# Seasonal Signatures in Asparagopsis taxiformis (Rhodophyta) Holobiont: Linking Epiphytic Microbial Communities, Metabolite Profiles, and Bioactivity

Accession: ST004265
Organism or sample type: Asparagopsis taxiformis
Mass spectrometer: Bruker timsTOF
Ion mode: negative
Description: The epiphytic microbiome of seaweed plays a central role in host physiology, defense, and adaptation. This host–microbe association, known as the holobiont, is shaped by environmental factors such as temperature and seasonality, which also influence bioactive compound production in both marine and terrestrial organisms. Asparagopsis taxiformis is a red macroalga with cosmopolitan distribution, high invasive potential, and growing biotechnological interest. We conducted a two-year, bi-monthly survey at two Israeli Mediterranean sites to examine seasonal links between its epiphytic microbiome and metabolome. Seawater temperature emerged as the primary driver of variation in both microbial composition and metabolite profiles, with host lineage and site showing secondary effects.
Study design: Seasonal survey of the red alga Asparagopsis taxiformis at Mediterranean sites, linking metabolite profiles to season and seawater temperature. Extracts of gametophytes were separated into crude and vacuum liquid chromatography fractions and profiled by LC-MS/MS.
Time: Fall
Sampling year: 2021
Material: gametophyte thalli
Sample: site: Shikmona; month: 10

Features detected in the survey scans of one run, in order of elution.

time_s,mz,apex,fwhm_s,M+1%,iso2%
38,202.987,1.6e4,15,-,-
38,202.836,1.2e4,14,-,-
38,374.992,1.0e4,14,-,-
38,132.982,7.7e3,11,-,-
40,217.003,2.1e5,20,7,1
40,198.840,1.2e4,14,-,-
44,215.849,8.1e3,12,-,-
45,168.946,1.6e4,17,-,-
45,170.944,1.0e4,16,-,-
47,263.835,1.4e4,14,-,-
49,214.894,2.1e5,17,5,24
49,212.896,1.5e5,17,5,-
49,309.823,2.6e4,16,-,-
52,228.833,1.4e4,39,-,-
52,226.832,9.3e3,51,-,-
54,258.844,1.4e6,28,4,48
54,256.846,6.9e5,29,4,-
54,118.914,2.0e4,32,-,-
55,120.912,1.8e4,34,-,-
232,276.818,7.4e3,28,-,-
234,274.821,1.3e4,31,-,-
261,230.811,7.3e3,49,-,-
265,462.668,9.9e3,28,-,-
266,466.664,2.8e4,30,6,33
267,464.666,2.9e4,29,-,-
273,320.759,1.1e4,17,-,-
276,246.925,1.9e4,11,8,91
277,406.759,1.3e4,11,-,-
277,408.757,1.2e4,10,-,-
278,304.932,1.0e4,9,-,-
281,179.035,1.2e4,12,-,-
291,209.155,7.7e3,9,-,-
291,157.123,7.5e3,7,-,-
292,328.723,2.4e4,18,-,-
295,326.725,2.1e4,20,-,-
295,330.721,1.2e4,21,-,-
302,181.134,1.1e5,10,10,-
304,402.833,1.2e4,9,-,-
305,458.673,1.0e4,14,-,-
305,456.675,7.4e3,13,-,-
308,267.015,8.1e3,9,-,-
313,392.844,1.6e4,12,12,52
313,390.846,7.8e3,13,-,-
317,269.212,9.0e3,17,18,-
318,370.675,1.4e5,33,-,-
319,372.673,2.1e5,34,4,68
319,160.843,1.6e5,36,-,-
319,158.845,8.1e4,36,-,-
319,368.677,3.5e4,33,4,-
319,228.833,9.7e3,32,-,-
319,358.932,8.0e3,8,-,-
321,162.841,7.5e4,36,-,-
321,432.757,1.2e4,7,-,-
322,239.078,2.4e4,29,17,9
322,430.759,1.0e4,7,-,-
323,376.669,3.3e4,33,4,-
325,333.211,6.9e4,9,20,4
326,418.200,4.3e4,9,28,-
327,157.123,1.2e4,7,-,-
329,293.176,9.2e4,7,18,-
329,236.105,3.1e4,7,16,-
329,221.155,1.9e4,7,16,-
329,482.674,7.5e3,9,-,-
331,446.755,7.6e3,9,-,-
333,492.593,5.1e4,8,6,100
333,490.595,2.5e4,8,-,-
333,496.590,2.4e4,8,-,-
334,540.677,4.1e4,8,12,63
334,566.694,3.0e4,9,12,110
334,564.695,1.7e4,9,13,-
334,356.718,1.5e4,9,-,-
334,354.720,1.4e4,9,-,-
334,404.843,1.2e4,9,13,65
334,426.849,9.8e3,9,-,-
334,277.181,8.9e3,8,-,-
334,358.715,7.6e3,9,-,-
334,544.675,7.2e3,8,-,-
336,570.689,3.6e4,11,14,61
336,536.665,1.9e4,9,13,-
338,538.665,3.0e4,9,11,-
338,600.699,1.1e4,8,-,-
338,359.991,1.0e4,8,-,-
338,357.993,9.8e3,8,-,-
338,602.697,7.6e3,8,-,-
338,498.649,7.4e3,10,-,-
339,216.833,1.7e4,36,-,-
339,838.362,8.4e3,8,-,-
341,400.667,1.4e5,10,4,63
341,398.669,8.7e4,10,5,-
341,418.678,3.6e4,30,6,66
341,500.602,2.7e4,10,-,-
341,416.680,2.6e4,27,-,-
341,498.604,2.6e4,10,-,-
341,396.671,2.4e4,10,-,-
341,404.663,2.3e4,10,-,-
341,496.605,1.4e4,8,-,-
341,502.600,1.1e4,10,-,-
341,414.682,8.7e3,30,-,-
343,195.139,1.1e4,7,-,-
343,239.129,1.0e4,8,-,-
343,658.704,8.1e3,8,-,-
344,322.757,1.7e4,62,-,-
344,402.706,8.7e3,12,-,-
346,298.920,2.8e4,7,-,-
346,300.918,2.8e4,7,-,-
346,538.679,2.4e4,9,13,-
346,320.759,1.7e4,64,-,-
346,458.754,1.4e4,7,-,-
346,460.752,1.4e4,7,-,-
348,540.579,6.8e4,10,6,68
348,538.581,4.6e4,8,6,-
348,536.583,1.2e4,8,-,-
348,172.943,1.1e4,8,-,-
348,170.945,1.0e4,8,-,-
351,126.905,1.2e6,13,-,-
351,446.655,1.7e5,10,4,94
351,444.657,5.3e4,10,6,-
351,450.651,5.0e4,10,4,-
351,546.590,3.0e4,12,6,65
351,628.694,2.0e4,8,13,62
351,544.591,1.9e4,12,-,-
351,592.578,1.8e4,10,-,-
351,594.576,1.7e4,10,-,-
351,626.696,1.3e4,9,-,-
351,468.660,9.8e3,20,-,-
351,218.831,9.3e3,37,-,-
351,932.336,8.8e3,9,-,-
352,624.648,1.5e4,20,32,89
354,696.585,1.3e4,7,-,-
354,576.679,9.7e3,8,33,79
354,694.587,8.8e3,7,-,-
354,698.583,7.9e3,7,-,-
354,574.682,7.6e3,8,44,-
355,408.838,8.5e3,16,-,-
358,500.747,8.6e3,8,-,-
358,498.749,8.2e3,9,-,-
360,552.679,7.5e3,10,-,-
361,195.139,6.1e4,7,15,-
361,676.630,3.0e4,7,14,99
361,239.129,1.7e4,9,16,-
361,680.626,1.7e4,7,-,-
361,674.632,1.7e4,7,-,-
361,292.764,1.2e4,96,-,-
361,294.762,1.2e4,87,-,-
361,297.243,1.0e4,20,24,-
363,171.139,8.8e3,10,-,-
363,644.605,8.2e3,22,-,-
364,646.602,7.4e3,25,-,-
366,361.242,6.9e4,14,23,5
366,416.721,6.2e4,9,7,51
366,414.723,5.5e4,9,-,-
366,412.725,1.5e4,9,-,-
366,608.570,8.2e3,9,-,-
368,218.931,1.0e4,9,-,-
370,277.181,2.1e5,8,18,2
370,282.957,2.6e4,9,10,21
370,280.959,2.1e4,9,-,-
372,460.671,1.6e6,9,7,64
372,458.673,9.8e5,9,7,-
372,464.667,2.6e5,9,7,4
372,456.675,2.5e5,9,7,-
372,316.831,2.1e5,9,8,52
372,534.708,1.1e5,9,11,69
372,314.833,1.0e5,9,7,-
372,532.710,7.4e4,9,13,-
372,298.821,5.3e4,9,-,-
372,474.686,5.2e4,9,9,62
372,252.833,3.1e4,9,-,-
372,300.818,2.8e4,9,-,-
372,296.823,2.5e4,9,-,-
372,538.703,2.2e4,9,-,-
372,530.712,1.9e4,9,-,-
372,250.835,1.6e4,9,-,-
372,412.771,1.6e4,9,-,-
372,254.831,1.5e4,9,-,-
372,410.773,1.5e4,9,-,-
372,554.613,1.3e4,9,-,-
372,438.768,1.3e4,9,-,-
372,440.766,1.3e4,9,-,-
372,478.682,1.0e4,9,-,-
372,470.691,7.9e3,9,-,-
372,552.615,7.6e3,9,-,-
374,116.929,8.3e4,14,-,-
374,520.692,5.1e4,9,9,70
374,518.694,3.5e4,9,11,-
374,472.689,3.4e4,9,8,-
374,556.611,1.3e4,9,-,-
374,524.688,1.0e4,9,-,-
374,117.929,9.6e3,19,-,-
374,378.747,9.0e3,9,-,-
374,380.744,8.9e3,9,-,-
374,516.696,8.5e3,9,-,-
374,366.729,7.5e3,9,-,-
375,590.697,2.3e4,9,32,66
375,588.698,1.6e4,9,45,-
375,197.118,1.2e4,9,-,-
377,326.906,5.1e5,10,9,46
377,324.908,2.5e5,10,10,-
377,235.122,1.5e4,7,-,-
377,153.129,1.5e4,7,-,-
